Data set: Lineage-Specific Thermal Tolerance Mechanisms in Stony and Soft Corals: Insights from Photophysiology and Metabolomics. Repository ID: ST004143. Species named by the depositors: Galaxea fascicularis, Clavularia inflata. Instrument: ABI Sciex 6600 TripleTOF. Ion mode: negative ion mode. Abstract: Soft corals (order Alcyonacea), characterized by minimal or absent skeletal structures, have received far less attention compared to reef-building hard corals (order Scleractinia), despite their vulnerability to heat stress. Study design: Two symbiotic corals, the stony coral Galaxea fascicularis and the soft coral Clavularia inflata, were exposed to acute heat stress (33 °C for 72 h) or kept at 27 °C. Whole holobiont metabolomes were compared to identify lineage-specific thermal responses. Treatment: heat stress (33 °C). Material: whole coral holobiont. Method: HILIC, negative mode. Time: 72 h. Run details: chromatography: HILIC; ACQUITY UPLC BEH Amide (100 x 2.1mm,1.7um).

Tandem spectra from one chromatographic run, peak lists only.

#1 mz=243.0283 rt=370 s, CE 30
high, above 25% of base peak: m/z 116.9513, 59.0143
mid, 5-25%: m/z 56.9953

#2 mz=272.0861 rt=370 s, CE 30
high, above 25% of base peak: m/z 74.0258, 145.0679, 104.0368, 145.0578, 127.0613
mid, 5-25%: m/z 128.0352, 127.0534

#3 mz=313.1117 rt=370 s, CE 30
high, above 25% of base peak: m/z 145.0603
mid, 5-25%: m/z 127.0515, 167.0420, 188.9399, 207.0360, 162.9622, 109.0407

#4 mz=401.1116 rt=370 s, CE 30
high, above 25% of base peak: m/z 241.0761, 159.0261, 188.9402, 197.0843, 294.9034
mid, 5-25%: m/z 366.1701, 71.0126, 113.0208

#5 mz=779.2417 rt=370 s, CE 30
high, above 25% of base peak: m/z 719.2177

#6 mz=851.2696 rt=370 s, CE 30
high, above 25% of base peak: m/z 719.2224, 719.1976
mid, 5-25%: m/z 131.0410

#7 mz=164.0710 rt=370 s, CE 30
high, above 25% of base peak: m/z 62.9895

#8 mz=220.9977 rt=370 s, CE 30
high, above 25% of base peak: m/z 138.9950, 59.0182

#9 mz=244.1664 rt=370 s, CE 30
high, above 25% of base peak: m/z 115.0889

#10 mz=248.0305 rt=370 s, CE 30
high, above 25% of base peak: m/z 61.9889

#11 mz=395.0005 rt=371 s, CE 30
high, above 25% of base peak: m/z 272.9099, 288.8919, 312.8841, 270.9362, 188.9394, 59.0139, 273.0153, 350.8767, 145.0567, 207.0258
mid, 5-25%: m/z 350.8531

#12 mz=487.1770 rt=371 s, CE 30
high, above 25% of base peak: m/z 145.0617
mid, 5-25%: m/z 127.0483, 161.0466, 143.0334, 263.0811
low, below 5%: m/z 113.0230

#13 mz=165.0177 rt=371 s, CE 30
high, above 25% of base peak: m/z 59.0126, 149.0158
mid, 5-25%: m/z 77.0407, 74.9918, 94.0336

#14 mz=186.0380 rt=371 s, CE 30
high, above 25% of base peak: m/z 104.0364
mid, 5-25%: m/z 99.0096, 74.0246

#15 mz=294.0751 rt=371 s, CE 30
high, above 25% of base peak: m/z 236.0282, 109.0324, 236.0174, 294.0757, 80.9673
mid, 5-25%: m/z 97.0312

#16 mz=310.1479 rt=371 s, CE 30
high, above 25% of base peak: m/z 236.1095, 59.0147, 72.9925

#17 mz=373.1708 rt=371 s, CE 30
high, above 25% of base peak: m/z 128.0376, 116.0701
mid, 5-25%: m/z 249.9700, 59.0194, 59.0131

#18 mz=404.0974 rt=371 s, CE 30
high, above 25% of base peak: m/z 61.9892

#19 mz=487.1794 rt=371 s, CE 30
high, above 25% of base peak: m/z 145.0616
mid, 5-25%: m/z 161.0485, 179.0517, 221.0664, 127.0535, 89.0224, 97.0263

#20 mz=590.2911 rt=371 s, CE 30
high, above 25% of base peak: m/z 590.2964, 560.2792, 572.2723
mid, 5-25%: m/z 560.2996, 244.9742, 248.0777, 246.7445, 245.2523, 242.7249, 247.2286, 543.2723
low, below 5%: m/z 247.7927, 247.0312, 243.7755, 243.2324, 517.8598, 247.7816, 246.9441, 246.1861, 245.8185

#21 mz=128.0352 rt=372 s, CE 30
high, above 25% of base peak: m/z 45.9950

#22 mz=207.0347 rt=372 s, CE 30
high, above 25% of base peak: m/z 122.9649, 150.0118, 166.9459, 72.9949, 56.9911, 136.0600
mid, 5-25%: m/z 167.0408

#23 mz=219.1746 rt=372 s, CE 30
high, above 25% of base peak: m/z 219.1711, 219.1859

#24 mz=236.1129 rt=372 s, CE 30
high, above 25% of base peak: m/z 61.9894

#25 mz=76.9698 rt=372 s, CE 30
high, above 25% of base peak: m/z 59.9691, 76.9708

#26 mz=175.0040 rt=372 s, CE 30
high, above 25% of base peak: m/z 59.0146, 138.9347

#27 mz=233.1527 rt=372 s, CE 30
high, above 25% of base peak: m/z 154.9522, 136.9382
mid, 5-25%: m/z 214.9120

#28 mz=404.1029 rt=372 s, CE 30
high, above 25% of base peak: m/z 61.9883

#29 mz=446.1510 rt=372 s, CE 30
high, above 25% of base peak: m/z 372.2210, 104.0357, 161.0487, 143.0352
mid, 5-25%: m/z 221.0623, 221.0748

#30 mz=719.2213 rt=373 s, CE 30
high, above 25% of base peak: m/z 719.2210
mid, 5-25%: m/z 569.1830

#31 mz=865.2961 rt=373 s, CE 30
high, above 25% of base peak: m/z 719.2173
mid, 5-25%: m/z 719.2514
low, below 5%: m/z 145.0568

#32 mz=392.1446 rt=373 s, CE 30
high, above 25% of base peak: m/z 141.0178, 59.0141
mid, 5-25%: m/z 236.1145

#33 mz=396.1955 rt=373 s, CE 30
high, above 25% of base peak: m/z 145.0626
low, below 5%: m/z 59.0172

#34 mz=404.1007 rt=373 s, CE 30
high, above 25% of base peak: m/z 61.9900
mid, 5-25%: m/z 61.9864

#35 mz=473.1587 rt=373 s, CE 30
high, above 25% of base peak: m/z 131.0466
mid, 5-25%: m/z 221.0717, 161.0460, 179.0555, 113.0350
low, below 5%: m/z 89.0257, 114.0181, 101.0255

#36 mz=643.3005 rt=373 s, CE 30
high, above 25% of base peak: m/z 643.3035, 599.2792, 641.2588

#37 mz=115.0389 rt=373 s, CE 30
high, above 25% of base peak: m/z 97.9339

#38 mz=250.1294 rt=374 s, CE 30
high, above 25% of base peak: m/z 72.9929, 145.0571, 127.0519

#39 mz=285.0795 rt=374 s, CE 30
high, above 25% of base peak: m/z 131.0471, 59.0146
mid, 5-25%: m/z 113.0395

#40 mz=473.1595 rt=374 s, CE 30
high, above 25% of base peak: m/z 131.0462
mid, 5-25%: m/z 161.0431, 221.0648, 113.0334, 253.0925, 114.0189
low, below 5%: m/z 179.0555, 119.0242

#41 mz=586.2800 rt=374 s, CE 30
high, above 25% of base peak: m/z 244.1703
mid, 5-25%: m/z 179.0574

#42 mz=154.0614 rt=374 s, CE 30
high, above 25% of base peak: m/z 93.0459

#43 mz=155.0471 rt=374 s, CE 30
high, above 25% of base peak: m/z 59.0144
low, below 5%: m/z 76.9721

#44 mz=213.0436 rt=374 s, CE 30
high, above 25% of base peak: m/z 132.9306

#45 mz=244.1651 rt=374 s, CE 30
high, above 25% of base peak: m/z 145.0977

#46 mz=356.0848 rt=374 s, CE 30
high, above 25% of base peak: m/z 166.0873

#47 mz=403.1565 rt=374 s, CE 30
high, above 25% of base peak: m/z 258.1241, 59.0212, 131.0475
mid, 5-25%: m/z 170.0623

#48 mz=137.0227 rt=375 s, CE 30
high, above 25% of base peak: m/z 76.9700

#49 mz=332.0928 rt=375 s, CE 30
high, above 25% of base peak: m/z 145.0583

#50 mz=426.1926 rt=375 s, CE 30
high, above 25% of base peak: m/z 258.1446, 145.0983
mid, 5-25%: m/z 145.0608

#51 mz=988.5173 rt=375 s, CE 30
high, above 25% of base peak: m/z 988.5067
mid, 5-25%: m/z 988.5457
